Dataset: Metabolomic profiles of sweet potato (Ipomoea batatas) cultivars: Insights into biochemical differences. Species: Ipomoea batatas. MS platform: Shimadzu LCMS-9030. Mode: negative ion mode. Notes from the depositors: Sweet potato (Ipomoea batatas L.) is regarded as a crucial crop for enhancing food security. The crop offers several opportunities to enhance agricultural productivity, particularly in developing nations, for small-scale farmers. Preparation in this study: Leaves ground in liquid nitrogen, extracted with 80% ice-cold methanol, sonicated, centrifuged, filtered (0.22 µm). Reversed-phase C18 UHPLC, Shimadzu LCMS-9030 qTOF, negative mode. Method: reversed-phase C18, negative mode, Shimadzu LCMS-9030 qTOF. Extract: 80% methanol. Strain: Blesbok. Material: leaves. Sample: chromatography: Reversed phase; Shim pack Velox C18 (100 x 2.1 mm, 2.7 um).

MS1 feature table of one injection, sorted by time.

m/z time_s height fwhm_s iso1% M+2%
354.747 84 8.8e2 6 - -
353.676 84 2.1e3 1 - -
353.222 85 2.3e3 12 - -
351.072 85 1.8e3 17 - -
353.855 85 9.5e2 4 - -
707.349 86 1.7e3 5 - -
707.341 86 1.5e3 2 - -
353.622 86 1.1e3 9 - -
353.554 86 1.4e3 8 - -
723.179 87 1.5e3 12 - -
353.367 87 1.1e3 5 - -
353.509 87 1.0e3 5 - -
422.072 87 8.2e2 2 - -
178.994 87 2.9e3 4 - -
353.636 88 1.1e3 4 - -
353.596 88 1.8e3 2 - -
367.067 88 1.3e3 16 - -
329.088 88 9.9e2 17 - -
354.747 88 1.3e3 5 - -
767.121 88 9.0e2 16 - -
746.143 88 1.5e3 15 - -
354.389 88 1.2e3 15 - -
315.109 88 8.2e2 10 - -
203.082 88 2.5e3 10 16 -
353.651 88 1.5e3 3 - -
545.115 89 9.3e2 14 - -
760.096 89 2.5e3 15 - -
752.151 89 9.4e2 8 - -
353.401 89 9.2e2 1 - -
354.564 89 8.5e2 7 - -
354.326 89 1.3e3 13 - -
353.485 89 1.5e3 7 - -
370.086 89 1.1e3 19 - -
356.098 89 2.4e3 16 - -
354.433 89 1.1e3 7 - -
192.060 89 8.3e2 10 - -
135.045 90 1.4e3 17 - -
354.302 90 1.3e3 15 55 -
354.690 90 9.3e2 15 - -
452.061 90 1.6e3 17 - -
353.389 90 1.6e3 4 - -
179.035 90 2.2e3 15 - -
761.102 90 2.1e3 11 45 -
354.410 90 1.4e3 10 - -
715.171 91 1.2e3 13 - -
353.788 91 1.2e3 7 - -
354.660 91 8.5e2 9 - -
353.363 91 2.0e3 4 59 -
705.169 91 1.5e3 7 - -
354.366 91 1.3e3 15 - -
111.008 91 8.4e2 8 - -
353.458 91 1.3e3 2 - -
354.483 91 1.1e3 16 - -
354.720 91 9.3e2 5 - -
365.018 91 2.0e3 6 - -
354.458 91 1.2e3 8 61 -
353.416 91 1.2e3 11 - -
353.678 92 1.0e3 4 59 -
354.255 92 1.0e3 16 - -
453.013 92 2.4e3 19 - -
751.147 92 2.0e3 17 - -
354.514 92 9.6e2 11 - -
354.345 92 1.3e3 11 - -
353.636 93 1.3e3 2 - -
353.443 93 1.2e3 1 - -
454.015 93 8.9e2 15 - -
353.369 93 9.3e2 3 - -
365.018 93 1.8e3 1 - -
353.485 93 1.3e3 3 - -
452.006 94 1.4e3 18 - -
353.332 94 9.1e2 2 - -
353.802 94 1.2e3 3 - -
437.041 94 1.7e3 21 - -
365.018 95 1.5e3 4 - -
339.130 95 8.7e2 12 - -
691.153 96 1.5e3 4 43 -
438.058 96 1.1e3 2 - -
353.271 96 8.7e2 2 - -
353.361 96 8.6e2 3 - -
443.058 96 1.8e3 23 - -
353.518 96 1.1e3 2 - -
365.001 97 1.4e3 4 - -
465.126 98 1.1e3 6 - -
353.199 98 2.2e3 6 - -
400.052 99 1.1e3 7 - -
448.119 100 9.4e2 9 - -
193.051 100 8.6e2 4 - -
299.077 101 1.2e3 7 - -
383.062 101 1.7e3 7 - -
404.084 101 1.3e3 6 - -
353.200 102 1.9e3 1 - -
337.057 102 1.1e3 5 - -
219.051 105 2.3e3 10 - -
379.067 106 1.1e3 2 - -
461.131 108 1.6e3 12 - -
365.001 109 2.0e3 14 - -
343.099 110 1.1e3 4 - -
238.072 112 1.0e3 10 - -
319.086 114 8.7e2 12 - -
379.065 114 2.3e3 11 - -
312.081 115 2.1e3 9 - -
396.055 115 1.9e3 10 - -
173.045 115 1.6e3 10 - -
229.156 118 9.0e2 7 - -
321.101 119 2.7e3 13 - -
112.985 119 8.5e2 15 - -
533.131 119 2.4e3 23 - -
344.099 120 2.2e3 7 - -
361.113 120 9.1e2 15 - -
503.141 120 2.0e3 19 - -
534.135 121 8.7e2 12 - -
459.151 121 1.2e3 14 - -
334.070 122 1.8e3 9 - -
409.075 123 1.3e3 30 - -
360.081 123 1.1e3 15 - -
305.070 124 2.4e3 20 - -
179.035 124 1.2e3 11 - -
343.101 124 1.4e3 13 - -
339.130 125 2.3e3 14 - -
427.065 125 1.4e3 14 - -
405.060 125 2.0e3 12 - -
377.086 125 8.5e2 7 - -
126.905 126 1.9e3 48 - -
404.085 127 8.5e2 9 - -
379.071 127 8.6e2 2 - -
405.084 128 1.6e3 16 - -
407.059 128 9.8e2 19 - -
335.081 129 1.6e3 18 - -
371.091 129 8.1e2 4 - -
377.065 130 1.2e3 12 - -
177.019 131 9.2e2 13 - -
353.197 131 1.2e3 2 - -
340.076 132 1.3e3 10 - -
135.045 132 8.1e2 15 - -
343.097 132 8.8e2 4 - -
175.061 133 1.1e3 9 - -
727.196 133 2.8e3 14 - -
728.198 134 9.2e2 16 - -
375.070 135 3.1e3 17 - -
403.161 135 2.7e3 18 20 -
411.047 135 9.1e2 10 - -
707.184 135 1.2e3 14 - -
443.058 135 8.3e2 15 - -
421.075 137 1.5e3 17 - -
307.026 138 1.8e3 13 - -
375.014 138 8.4e2 13 - -
427.042 139 1.1e3 11 - -
120.996 139 2.1e3 13 - -
438.072 139 1.2e3 14 - -
391.065 139 1.2e3 14 - -
371.090 140 1.0e3 13 - -
377.086 140 8.4e2 8 - -
299.077 143 9.9e2 8 - -
313.093 144 1.2e3 10 - -
327.074 144 8.5e2 6 - -
705.169 147 1.4e3 10 - -
332.059 148 1.2e3 11 - -
153.019 150 9.7e2 9 - -
305.106 150 1.5e3 11 - -
503.141 151 1.8e3 14 - -
175.061 151 1.6e3 9 - -
327.085 152 1.2e3 1 - -
343.095 152 8.6e2 5 - -
389.089 153 1.5e3 10 - -
399.094 157 2.4e3 13 - -
277.123 157 8.6e2 8 - -
417.104 159 2.9e3 14 - -
293.114 160 8.9e2 10 - -
174.956 164 9.3e2 11 - -
112.985 164 8.2e2 10 - -
515.141 165 1.1e3 22 - -
344.107 166 8.2e2 5 - -
343.103 167 3.2e3 15 - -
411.091 167 8.2e2 8 - -
539.110 168 1.3e3 16 - -
543.046 168 1.1e3 10 - -
353.146 170 9.5e2 4 - -
503.141 170 1.6e3 7 - -
342.091 171 3.1e3 10 - -
179.115 172 8.6e2 16 - -
409.076 172 2.6e3 7 25 -
247.022 174 2.0e3 6 - -
359.077 174 2.2e3 7 - -
323.958 174 9.1e2 5 - -
353.197 175 1.7e3 6 - -
443.058 175 1.8e3 5 - -
368.070 175 9.9e2 10 - -
412.992 175 9.5e2 6 - -
353.303 176 9.7e2 1 - -
367.066 176 2.4e3 23 - -
577.094 176 1.1e3 4 - -
134.037 176 1.0e3 8 - -
423.081 176 8.4e2 12 - -
353.575 177 1.0e3 3 - -
353.566 177 1.2e3 3 - -
369.084 177 8.7e2 1 - -
586.042 177 3.2e3 12 - -
541.117 177 2.3e3 10 45 -
717.167 177 1.8e3 11 43 -
353.017 177 1.3e3 2 - -
353.921 177 1.1e3 3 - -
354.025 178 8.9e2 1 - -
465.069 178 1.3e3 7 - -
353.303 178 9.9e2 2 - -
587.046 179 1.3e3 12 - -
729.344 179 8.2e2 2 - -
353.657 179 1.7e3 2 - -
473.041 179 1.7e3 27 - -
413.044 179 9.5e2 11 - -
708.373 179 1.9e3 2 - -
751.150 179 1.8e3 25 36 -
353.636 179 1.3e3 3 - -
191.137 179 1.2e3 1 - -
707.520 179 1.0e3 1 110 -
762.107 179 8.4e2 3 - -
709.033 180 1.2e3 1 66 -
353.510 180 1.1e3 2 - -
553.119 180 1.7e3 10 - -
191.132 180 8.6e2 3 - -
353.027 180 1.7e3 2 - -
708.455 180 1.4e3 3 83 -
353.650 180 1.0e3 3 - -
707.851 180 8.6e2 2 - -
353.679 181 1.5e3 4 - -
708.441 181 8.1e2 3 - -
707.867 181 1.1e3 2 - -
707.806 181 8.9e2 3 - -
708.494 181 1.0e3 3 - -
353.696 181 8.4e2 5 - -
353.554 181 1.6e3 1 - -
729.321 181 1.4e3 1 - -
707.488 181 1.3e3 2 - -
708.318 181 1.9e3 2 - -
696.188 181 1.8e3 11 29 -
707.467 181 1.4e3 2 102 -
353.595 182 1.7e3 6 - -
708.945 182 1.5e3 1 - -
708.358 182 2.8e3 2 - -
709.024 182 1.2e3 2 - -
354.031 182 8.5e2 1 - -
353.600 182 1.5e3 2 - -
353.044 182 1.1e3 2 - -
353.769 182 9.8e2 5 - -
533.131 182 1.6e3 9 - -
707.556 182 1.2e3 2 - -
353.723 182 1.1e3 3 - -
708.430 182 1.2e3 2 - -
709.586 182 8.4e2 2 - -
708.994 183 9.5e2 4 64 -
709.117 183 1.3e3 4 - -
708.029 183 9.8e2 3 - -
707.501 183 1.2e3 2 - -
857.239 183 8.8e2 14 - -
135.008 183 8.6e2 1 - -
707.670 183 8.9e2 2 - -
353.656 184 1.9e3 3 - -
709.305 184 8.3e2 1 - -
708.350 184 3.0e3 2 - -
708.477 184 1.4e3 3 - -
708.375 184 2.1e3 2 - -
707.444 184 1.2e3 3 - -
709.592 184 9.4e2 3 - -
495.994 184 8.8e2 28 - -
707.925 185 9.4e2 3 - -
389.065 185 1.4e3 8 - -
707.997 185 1.3e3 1 - -
729.345 185 1.2e3 2 54 -
729.304 185 1.5e3 17 - -
707.953 185 1.4e3 1 - -
465.072 185 1.5e3 18 - -
707.903 185 1.2e3 3 - -
707.787 185 1.2e3 1 - -
708.084 185 1.1e3 3 - -
730.307 186 9.7e2 2 - -
708.386 186 2.3e3 2 - -
715.171 186 1.1e3 22 - -
453.061 186 9.1e2 9 - -
709.025 186 1.4e3 2 - -
709.301 186 1.2e3 1 - -
353.815 186 1.0e3 2 - -
191.137 186 1.9e3 1 - -
707.637 186 1.4e3 2 - -
353.663 186 1.0e3 5 - -
729.343 187 1.5e3 8 - -
709.340 187 1.4e3 1 - -
708.649 187 1.4e3 3 - -
709.547 187 1.2e3 3 - -
707.440 187 1.2e3 1 168 -
707.944 187 1.9e3 2 - -
707.546 187 1.6e3 2 - -
353.650 187 1.5e3 3 - -
391.046 187 1.1e3 14 - -
709.493 187 1.3e3 5 - -
353.429 187 1.1e3 13 - -
353.769 187 9.0e2 3 - -
708.505 187 1.9e3 2 - -
353.277 187 1.0e3 12 - -
707.743 188 2.3e3 1 - -
353.833 188 1.6e3 2 - -
747.143 188 8.5e2 7 - -
353.363 188 2.0e3 7 84 -
708.935 188 1.7e3 8 - -
707.606 188 1.6e3 3 - -
707.454 188 2.3e3 1 85 -
709.408 188 1.4e3 9 72 -
710.129 188 1.2e3 2 - -
354.813 188 8.8e2 21 - -
707.845 189 1.9e3 2 - -
354.054 189 1.4e3 18 - -
707.668 189 1.3e3 2 - -
708.736 189 1.1e3 7 - -
707.689 189 1.1e3 2 - -
707.883 189 1.1e3 1 - -
708.453 189 2.0e3 4 65 -
354.255 189 1.3e3 21 - -
708.551 189 1.1e3 3 - -
708.866 189 2.1e3 10 - -
707.919 189 1.8e3 2 - -
707.981 189 1.7e3 2 - -
709.533 189 1.5e3 2 - -
354.433 189 1.5e3 12 - -
708.134 189 1.4e3 5 - -
708.011 189 1.4e3 2 - -
709.305 189 1.4e3 4 - -
707.433 189 1.0e3 2 - -
354.011 189 8.6e2 10 - -
353.526 189 1.6e3 1 - -
354.390 189 1.5e3 21 - -
353.760 189 1.4e3 3 - -
709.996 189 8.4e2 11 - -
353.578 190 1.8e3 6 - -
708.708 190 9.4e2 5 - -
353.330 190 1.9e3 9 - -
353.485 190 1.9e3 19 73 -
354.232 190 1.8e3 22 - -
707.637 190 1.8e3 2 - -
354.366 190 1.4e3 21 - -
353.416 190 1.3e3 15 - -
707.707 190 1.0e3 5 - -
354.690 190 1.0e3 20 - -
481.001 190 8.6e2 8 - -
443.084 190 3.1e3 21 - -
356.098 190 2.8e3 22 - -
709.368 190 1.7e3 9 - -
708.835 190 1.4e3 4 - -
354.660 190 1.1e3 13 - -
730.330 190 1.1e3 3 - -
709.591 190 1.0e3 8 - -
708.545 190 2.1e3 2 - -
708.768 190 1.7e3 10 - -
354.277 190 1.6e3 20 - -
762.105 190 1.2e3 13 49 -
708.393 191 2.7e3 2 - -
708.472 191 2.5e3 2 - -
354.458 191 1.4e3 13 - -
709.624 191 1.1e3 10 - -
354.208 191 2.8e3 22 - -
354.302 191 1.9e3 21 - -
707.482 191 1.7e3 4 - -
710.093 191 1.1e3 2 - -
354.565 191 8.5e2 12 - -
355.307 191 8.2e2 5 - -
707.940 191 2.6e3 2 - -
452.064 191 2.0e3 18 - -
354.326 191 1.6e3 6 - -
353.897 191 1.2e3 9 - -
353.443 191 1.2e3 15 - -
354.747 191 1.1e3 6 - -
744.631 191 9.3e2 17 - -
351.072 191 2.7e3 21 - -
353.555 191 2.4e3 8 - -
708.903 191 1.9e3 11 - -
353.923 191 1.6e3 13 - -
732.173 191 1.5e3 13 - -
353.814 191 1.3e3 7 - -
354.033 191 1.1e3 11 - -
444.087 191 1.0e3 14 - -
747.152 191 9.2e2 2 - -
721.164 191 1.4e3 16 - -
354.484 191 1.3e3 19 - -
385.078 191 9.1e2 15 - -
709.956 191 8.6e2 7 - -
353.788 192 1.7e3 13 - -
707.909 192 1.7e3 3 - -
353.289 192 1.1e3 8 - -
352.077 192 1.0e3 12 - -
325.093 192 2.0e3 15 - -
353.389 192 1.8e3 14 - -
353.458 192 1.6e3 11 - -
354.514 192 1.2e3 19 - -
354.720 192 1.1e3 16 39 -
353.679 192 1.8e3 8 - -
707.737 192 1.5e3 2 - -
709.531 192 1.0e3 6 102 -
354.789 192 8.6e2 11 - -
191.138 192 2.0e3 3 - -
708.490 192 1.7e3 2 - -
747.148 192 8.9e2 4 - -
353.945 193 1.6e3 10 - -
355.205 193 1.2e3 18 - -
